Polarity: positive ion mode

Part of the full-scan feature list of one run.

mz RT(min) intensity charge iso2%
559.215 5.12 3.5e1 - -
191.147 5.13 5.7e1 - -
102.015 5.13 5.1e1 - -
612.132 5.13 3.6e1 - -
128.954 5.17 9.6e1 - -
222.102 5.20 5.3e1 - -
238.094 5.21 4.2e1 - -
188.113 5.21 3.2e1 - -
182.981 5.23 3.8e1 - -
154.993 5.24 5.3e1 - -
517.171 5.25 4.2e1 - -
115.968 5.26 3.3e1 - -
747.328 5.29 3.1e1 - -
186.962 5.31 1.1e2 - -
111.986 5.31 5.0e1 - -
154.990 5.33 5.5e1 - -
823.354 5.34 3.5e1 - -
169.979 5.34 3.1e1 - -
171.996 5.34 3.0e1 - -
186.960 5.34 1.1e2 - -
839.347 5.34 7.7e1 1 -
156.969 5.38 3.1e1 - -
182.983 5.40 4.3e1 - -
369.120 5.41 9.4e1 - -
159.967 5.41 3.1e1 - -
592.186 5.42 6.8e1 - -
207.070 5.42 6.5e1 - -
154.993 5.44 6.4e1 - -
112.967 5.44 3.8e1 - -
524.187 5.49 7.0e1 - -
139.987 5.49 3.1e1 - -
156.972 5.51 3.4e1 - -
154.993 5.61 5.9e1 - -
169.982 5.61 3.7e1 - -
159.969 5.67 3.8e1 - -
202.130 5.69 5.6e1 - -
111.986 5.69 5.1e1 - -
575.187 5.70 6.8e1 - -
207.164 5.70 3.1e1 - -
154.990 5.72 5.7e1 - -
665.293 5.72 5.3e1 - -
145.933 5.72 3.0e1 - -
592.190 5.73 4.8e1 - -
207.070 5.73 4.5e1 - -
207.066 5.74 4.1e1 - -
370.129 5.75 3.1e1 - -
809.338 5.76 9.7e1 1 -
102.015 5.76 5.4e1 - -
309.231 5.78 3.3e1 - -
182.981 5.81 4.9e1 - -
169.979 5.83 3.2e1 - -
143.041 5.87 3.1e1 - -
238.114 5.89 7.5e1 - -
502.084 5.89 3.8e1 - -
516.073 5.89 3.4e1 - -
434.080 5.90 7.9e1 - -
875.297 5.90 6.8e1 1 -
531.055 5.90 5.8e1 - -
536.048 5.90 4.7e1 - -
420.154 5.90 3.0e1 - -
237.122 5.91 1.1e2 - -
218.107 5.91 1.1e2 1 -
422.132 5.91 9.7e1 - -
252.112 5.91 9.6e1 - -
414.165 5.91 8.9e1 - -
837.370 5.91 3.8e1 - -
548.056 5.91 3.7e1 - -
454.095 5.92 3.9e1 1 -
516.084 5.92 3.2e1 - -
533.048 5.93 6.3e1 - -
467.082 5.94 3.6e1 - -
467.075 5.94 3.4e1 - -
535.059 5.94 3.0e1 - -
635.290 5.95 5.3e1 - -
619.290 5.95 3.0e1 - -
111.983 5.96 4.5e1 - -
112.967 5.96 3.0e1 - -
548.046 5.97 3.3e1 - -
325.112 6.01 3.8e1 - -
112.969 6.02 3.0e1 - -
369.122 6.05 3.2e1 - -
102.019 6.06 4.2e1 - -
112.967 6.16 3.4e1 - -
575.178 6.18 3.9e1 - -
535.188 6.19 7.5e1 1 -
182.979 6.19 4.4e1 - -
139.991 6.21 3.1e1 - -
517.178 6.22 6.5e1 - -
141.962 6.25 1.0e2 - -
111.985 6.27 5.4e1 - -
182.982 6.29 5.1e1 - -
677.288 6.30 3.8e1 - -
156.973 6.31 3.8e1 - -
543.214 6.33 8.6e1 - -
677.294 6.34 3.6e1 - -
159.968 6.34 3.5e1 - -
111.985 6.35 5.4e1 - -
154.992 6.36 7.1e1 - -
169.981 6.38 3.7e1 - -
156.977 6.38 3.1e1 - -
